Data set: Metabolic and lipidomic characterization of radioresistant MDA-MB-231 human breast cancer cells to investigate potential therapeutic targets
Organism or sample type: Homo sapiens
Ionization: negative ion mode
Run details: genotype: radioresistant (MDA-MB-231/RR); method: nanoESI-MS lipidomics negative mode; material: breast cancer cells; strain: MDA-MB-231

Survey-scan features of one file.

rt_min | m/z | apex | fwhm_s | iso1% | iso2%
1.58 | 559.0 | 7.6e3 | 5 | - | -
1.58 | 584.6 | 1.5e4 | 14 | - | -
1.58 | 594.2 | 1.3e4 | 9 | - | -
1.58 | 564.4 | 1.3e4 | 18 | - | -
1.58 | 562.5 | 1.2e4 | 4 | - | -
1.58 | 559.0 | 7.6e3 | 6 | - | -
1.59 | 537.2 | 9.5e3 | 1 | - | -
1.59 | 566.2 | 9.2e3 | 5 | 53 | -
1.59 | 536.7 | 8.9e3 | 1 | - | -
1.60 | 578.0 | 8.2e3 | 7 | - | -
1.60 | 537.1 | 1.3e4 | 4 | - | -
1.60 | 788.5 | 1.3e4 | 6 | - | -
1.60 | 610.5 | 8.7e3 | 23 | - | -
1.60 | 818.4 | 8.3e3 | 5 | - | -
1.60 | 807.4 | 9.6e3 | 4 | - | -
1.60 | 587.0 | 9.6e3 | 4 | - | -
1.61 | 563.5 | 8.9e3 | 1 | - | -
1.61 | 608.6 | 7.8e3 | 4 | - | -
1.61 | 616.2 | 7.8e3 | 6 | 63 | -
1.61 | 885.6 | 1.3e4 | 2 | - | -
1.61 | 608.5 | 9.0e3 | 13 | - | -
1.61 | 565.1 | 1.3e4 | 8 | - | -
1.61 | 787.4 | 1.1e4 | 5 | - | -
1.61 | 561.3 | 8.4e3 | 13 | - | -
1.61 | 760.1 | 9.2e3 | 9 | - | -
1.62 | 585.2 | 1.3e4 | 5 | - | -
1.62 | 536.9 | 1.1e4 | 6 | - | -
1.62 | 609.9 | 8.5e3 | 3 | - | -
1.62 | 718.6 | 7.6e3 | 7 | - | -
1.62 | 747.6 | 8.2e3 | 5 | - | -
1.62 | 596.1 | 8.1e3 | 9 | - | -
1.62 | 608.3 | 7.9e3 | 13 | - | -
1.63 | 563.3 | 1.5e4 | 1 | - | -
1.63 | 587.1 | 8.7e3 | 4 | - | -
1.63 | 566.1 | 9.2e3 | 4 | - | -
1.63 | 535.0 | 8.8e3 | 3 | - | -
1.63 | 612.3 | 8.0e3 | 19 | - | -
1.64 | 563.0 | 1.8e4 | 27 | - | -
1.64 | 786.4 | 1.5e4 | 15 | - | -
1.64 | 747.6 | 9.7e3 | 2 | 64 | -
1.65 | 788.4 | 1.4e4 | 7 | 53 | -
1.65 | 537.0 | 1.3e4 | 5 | - | -
1.65 | 807.8 | 9.3e3 | 14 | - | -
1.65 | 586.7 | 9.0e3 | 1 | - | -
1.65 | 563.3 | 1.5e4 | 1 | - | -
1.66 | 585.2 | 1.4e4 | 1 | - | -
1.66 | 535.0 | 9.6e3 | 8 | - | -
1.67 | 586.7 | 1.0e4 | 1 | - | -
1.67 | 612.4 | 8.4e3 | 13 | - | -
1.67 | 562.6 | 1.2e4 | 2 | - | -
1.67 | 718.7 | 7.9e3 | 1 | - | -
1.67 | 587.2 | 8.4e3 | 3 | 40 | -
1.68 | 788.6 | 1.3e4 | 1 | - | -
1.68 | 616.1 | 9.8e3 | 2 | 43 | -
1.68 | 747.6 | 8.9e3 | 2 | - | -
1.68 | 787.3 | 8.7e3 | 4 | - | -
1.68 | 534.8 | 7.6e3 | 5 | - | -
1.68 | 760.1 | 9.5e3 | 9 | 69 | -
1.68 | 568.1 | 7.8e3 | 7 | - | -
1.68 | 564.0 | 1.3e4 | 4 | - | -
1.68 | 583.2 | 8.0e3 | 16 | - | -
1.69 | 885.7 | 1.1e4 | 3 | - | -
1.69 | 586.4 | 9.3e3 | 20 | 62 | -
1.69 | 584.9 | 1.8e4 | 6 | - | -
1.70 | 566.2 | 9.2e3 | 10 | - | -
1.70 | 594.2 | 1.2e4 | 3 | - | -
1.70 | 584.1 | 1.1e4 | 11 | - | -
1.70 | 566.0 | 8.8e3 | 3 | - | -
1.70 | 564.5 | 1.4e4 | 27 | - | -
1.70 | 562.5 | 1.2e4 | 3 | - | -
1.71 | 786.7 | 1.4e4 | 14 | - | -
1.71 | 786.1 | 1.4e4 | 7 | - | -
1.71 | 565.5 | 1.1e4 | 2 | 50 | -
1.71 | 610.9 | 8.6e3 | 5 | - | -
1.72 | 537.0 | 1.1e4 | 8 | - | -
1.72 | 565.1 | 1.3e4 | 6 | - | -
1.72 | 785.6 | 1.1e4 | 3 | - | -
1.72 | 760.5 | 1.0e4 | 3 | - | -
1.72 | 596.1 | 8.3e3 | 6 | - | -
1.72 | 563.7 | 1.1e4 | 4 | - | -
1.72 | 807.7 | 9.6e3 | 20 | - | -
1.72 | 807.4 | 8.6e3 | 7 | - | -
1.73 | 585.8 | 1.1e4 | 11 | - | -
1.73 | 747.5 | 8.9e3 | 4 | - | -
1.73 | 594.3 | 1.1e4 | 1 | 39 | -
1.73 | 585.7 | 9.8e3 | 9 | - | -
1.73 | 586.8 | 8.6e3 | 7 | - | -
1.74 | 584.9 | 1.6e4 | 3 | - | -
1.74 | 808.0 | 9.0e3 | 9 | - | -
1.74 | 578.1 | 8.6e3 | 10 | - | -
1.74 | 593.6 | 7.8e3 | 1 | - | -
1.75 | 807.5 | 9.0e3 | 11 | - | -
1.75 | 562.1 | 9.1e3 | 10 | - | -
1.75 | 586.1 | 9.2e3 | 12 | - | -
1.75 | 563.0 | 1.7e4 | 12 | - | -
1.76 | 885.6 | 1.2e4 | 4 | - | -
1.76 | 759.9 | 8.4e3 | 1 | - | -
1.76 | 586.5 | 8.0e3 | 4 | - | -
1.76 | 885.5 | 1.2e4 | 11 | - | -
1.77 | 760.3 | 9.5e3 | 10 | - | -
